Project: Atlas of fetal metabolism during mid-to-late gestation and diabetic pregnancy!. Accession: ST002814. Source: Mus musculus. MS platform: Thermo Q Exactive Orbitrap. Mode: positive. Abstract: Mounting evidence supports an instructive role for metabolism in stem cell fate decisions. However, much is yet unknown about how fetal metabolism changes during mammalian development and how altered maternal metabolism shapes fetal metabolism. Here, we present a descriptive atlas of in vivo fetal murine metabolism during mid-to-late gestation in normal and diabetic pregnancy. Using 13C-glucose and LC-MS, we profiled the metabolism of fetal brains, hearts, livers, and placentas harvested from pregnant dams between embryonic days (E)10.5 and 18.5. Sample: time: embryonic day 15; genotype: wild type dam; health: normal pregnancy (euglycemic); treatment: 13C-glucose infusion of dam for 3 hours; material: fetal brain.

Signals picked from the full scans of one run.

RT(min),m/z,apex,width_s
7.43,351.0790,1.8e5,25
7.43,353.0856,9.7e4,19
7.43,73.7899,6.7e4,19
7.49,123.0553,1.9e5,36
7.49,129.0656,1.8e5,19
7.49,101.0711,1.6e5,33
7.54,295.1511,9.1e4,13
7.59,84.0447,2.1e5,22
7.59,147.0584,1.6e5,15
7.59,169.0576,1.4e5,15
7.59,152.0929,1.2e5,12
7.59,189.1227,1.1e5,12
7.64,358.1628,1.9e5,12
7.64,213.0933,5.4e4,12
7.69,330.0719,1.3e5,12
7.69,98.9819,6.9e4,27
7.74,104.0576,1.9e5,15
7.74,309.1282,1.0e5,21
7.74,361.1813,1.0e5,18
7.74,513.1374,8.8e4,27
7.74,106.1060,5.2e4,18
7.79,421.1097,1.2e5,25
7.79,106.0893,7.4e4,18
7.79,89.0704,5.5e4,22
7.79,149.0417,5.4e4,18
7.79,105.1028,5.3e4,18
7.84,198.0520,1.3e5,12
7.84,148.0552,1.1e5,15
7.84,156.0413,8.4e4,25
7.84,148.0481,6.6e4,15
7.84,397.1551,6.1e4,25
7.84,97.9915,3.5e4,75
7.89,104.0743,2.1e5,25
7.89,175.0709,1.4e5,24
7.89,84.0448,1.4e5,25
7.89,104.0621,1.1e5,18
7.89,91.7836,9.4e4,22
7.89,80.9732,7.6e4,27
7.89,103.0584,7.2e4,30
7.89,105.0629,5.9e4,18
7.89,128.0703,5.1e4,22
7.89,71.0711,4.0e4,34
7.94,148.0391,1.9e5,30
7.94,287.1355,1.5e5,22
7.94,339.1066,1.5e5,22
7.94,86.0960,1.4e5,25
7.94,353.1072,1.4e5,22
7.94,378.1224,1.1e5,12
7.94,203.1135,1.1e5,19
7.94,150.0455,9.0e4,25
7.94,149.1109,8.1e4,25
7.94,149.0442,7.5e4,15
7.94,119.0896,6.7e4,582
7.94,148.0840,6.4e4,15
7.94,154.0437,5.9e4,28
7.94,150.0750,5.5e4,25
7.94,104.1067,5.1e4,19
7.99,148.1071,2.0e5,27
7.99,339.1412,2.0e5,30
7.99,102.0551,1.9e5,36
7.99,149.0572,1.3e5,27
7.99,282.2783,9.4e4,174
7.99,150.1148,9.3e4,25
7.99,355.1135,7.8e4,19
7.99,71.0728,6.9e4,25
7.99,230.1394,6.6e4,164
8.04,222.0283,1.7e5,31
8.04,582.2092,1.7e5,12
8.04,297.5871,1.3e5,22
8.04,336.1389,1.1e5,15
8.04,384.1130,8.3e4,22
8.04,351.1084,7.6e4,15
8.10,144.0651,2.0e5,28
8.10,301.1258,1.2e5,22
8.10,428.1773,1.2e5,15
8.10,175.9935,1.1e5,12
8.10,88.0396,9.7e4,25
8.10,176.1163,7.7e4,22
8.10,279.1176,6.9e4,25
8.10,176.0779,6.9e4,12
8.10,134.0032,5.7e4,15
8.10,359.1466,5.4e4,43
8.15,246.0786,1.6e5,25
8.15,198.0841,1.2e5,12
8.15,116.0342,9.8e4,18
8.15,179.0651,8.4e4,12
8.15,164.0912,7.3e4,22
8.15,102.1279,6.9e4,19
8.15,298.0956,5.2e4,19
8.15,672.1775,5.0e4,12
8.15,271.1030,4.3e4,15
8.15,146.1649,3.9e4,15
8.20,198.0365,2.0e5,22
8.20,264.0466,1.1e5,37
8.20,306.0920,6.5e4,28
8.20,329.1477,6.5e4,15
8.20,238.0914,5.9e4,16
8.20,177.0997,5.7e4,19
8.20,387.1894,4.1e4,15
8.20,125.0709,4.0e4,233
8.20,330.0717,3.8e4,15
8.20,248.0524,3.3e4,16
8.20,134.0861,3.3e4,15
8.20,129.0656,2.4e4,22
8.25,378.0686,1.7e5,19
8.25,195.0025,1.6e5,16
8.25,511.0945,1.5e5,15
8.25,306.0573,8.6e4,16
8.25,302.0625,7.8e4,22
8.25,263.0487,7.4e4,31
8.25,250.0919,5.7e4,22
8.25,176.1283,4.3e4,16
8.25,193.0574,4.3e4,13
8.25,560.0768,4.1e4,13
8.25,270.0995,3.7e4,19
8.25,275.0516,3.3e4,16
8.30,282.1174,1.5e5,19
8.30,431.0710,1.2e5,19
8.30,112.0506,9.9e4,19
8.30,360.1488,8.7e4,50
8.30,164.0550,6.4e4,28
8.30,308.0638,5.6e4,16
8.30,359.0954,5.2e4,19
8.30,161.0915,4.1e4,16
8.30,207.0969,3.1e4,13
8.30,140.0102,2.9e4,13
8.30,104.0431,2.6e4,22
8.30,132.1171,2.5e4,16
8.30,422.2034,2.5e4,19
8.30,132.0928,1.9e4,28
8.36,205.0813,1.2e5,19
8.36,310.1119,4.3e4,16
8.36,172.0715,4.3e4,25
8.36,497.0547,3.3e4,13
8.36,173.0805,2.8e4,13
8.36,284.0517,2.1e4,13
8.36,305.0097,2.0e4,13
8.36,283.2815,1.9e4,95
8.36,263.0863,1.8e4,13
8.36,235.0797,1.8e4,38
8.41,322.0361,1.6e5,22
8.41,395.1078,1.5e5,19
8.41,212.1048,1.2e5,31
8.41,508.1076,9.9e4,19
8.41,260.0522,9.7e4,22
8.41,234.0241,8.3e4,16
8.41,536.0774,7.5e4,16
8.41,347.0237,7.5e4,16
8.41,159.1122,7.4e4,47
8.41,340.0266,7.0e4,28
8.41,252.1433,6.3e4,616
8.41,384.0552,4.6e4,13
8.41,332.1554,3.1e4,16
8.41,365.1042,3.1e4,25
8.41,442.1834,3.1e4,19
8.41,216.0136,2.8e4,12
8.41,343.1228,2.7e4,16
8.41,213.0153,2.4e4,53
8.41,83.0608,1.8e4,120
8.41,288.1177,1.8e4,25
8.41,166.0971,1.8e4,124
8.41,319.1237,1.8e4,12
8.41,115.0696,1.3e4,31
8.46,423.1294,2.0e5,12
8.46,423.0774,1.3e5,12
8.46,639.0706,1.3e5,15
8.46,615.1523,1.0e5,19
8.46,400.2428,9.2e4,373
8.46,630.0691,7.5e4,16
8.46,819.1215,6.9e4,12
8.46,248.0755,5.4e4,19
8.46,290.0192,5.2e4,16
8.46,614.1067,5.1e4,19
8.46,213.0396,4.8e4,15
8.46,752.0694,4.8e4,12
8.46,255.0636,4.6e4,22
8.46,138.0546,4.3e4,12
8.46,328.0521,4.3e4,13
8.46,422.0347,3.5e4,15
8.46,347.1660,3.0e4,19
8.46,631.1334,2.9e4,12
8.46,329.0553,2.7e4,12
8.46,380.1902,2.7e4,140
8.46,191.1102,2.5e4,124
8.46,250.0825,2.2e4,12
8.46,168.0651,2.2e4,19
8.46,330.0586,2.0e4,16
8.46,261.9393,1.9e4,13
8.46,249.0789,1.7e4,12
8.46,244.1898,1.5e4,265
8.51,184.0974,2.0e5,34
8.51,611.0973,1.3e5,19
8.51,450.0172,1.2e5,19
8.51,855.0636,7.3e4,15
8.51,156.0258,5.9e4,44
8.51,506.0127,3.8e4,15
8.51,257.1486,3.6e4,140
8.51,168.0286,3.5e4,25
8.51,468.0150,2.8e4,18
8.51,97.0279,2.7e4,15
